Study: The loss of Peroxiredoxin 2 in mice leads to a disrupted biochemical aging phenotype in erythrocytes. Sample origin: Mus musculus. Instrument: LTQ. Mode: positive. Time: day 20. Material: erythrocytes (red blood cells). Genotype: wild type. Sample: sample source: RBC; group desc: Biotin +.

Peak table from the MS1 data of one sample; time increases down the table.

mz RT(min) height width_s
485.3 5.19 2.5e4 13
614.4 5.19 1.9e4 3
465.9 5.20 8.2e4 3
755.5 5.20 8.1e4 2
806.6 5.20 7.0e4 2
988.4 5.20 5.7e4 2
684.6 5.20 5.3e4 2
658.2 5.20 4.2e4 2
689.3 5.20 3.9e4 3
798.3 5.20 2.9e4 3
771.2 5.20 2.8e4 2
742.6 5.20 2.6e4 3
662.5 5.20 2.6e4 6
857.9 5.20 2.2e4 2
463.9 5.20 7.6e4 3
687.9 5.20 5.4e4 2
455.8 5.20 4.9e4 3
605.7 5.20 4.1e4 2
686.9 5.20 3.3e4 3
490.1 5.20 2.9e4 2
460.2 5.20 2.7e4 4
521.8 5.20 2.7e4 3
482.4 5.20 2.5e4 4
820.6 5.20 2.2e4 4
841.3 5.20 2.1e4 2
727.8 5.20 1.9e4 2
588.2 5.20 1.7e4 8
656.9 5.20 1.4e4 3
513.3 5.20 1.3e4 7
320.4 5.21 7.7e4 3
800.4 5.21 5.0e4 3
558.6 5.21 3.0e4 4
461.3 5.21 2.6e4 5
543.5 5.21 2.4e4 8
909.4 5.21 1.4e4 2
235.2 5.22 7.5e4 2
814.2 5.22 6.1e4 4
504.4 5.22 3.3e4 3
502.0 5.22 3.2e4 5
780.9 5.22 2.9e4 4
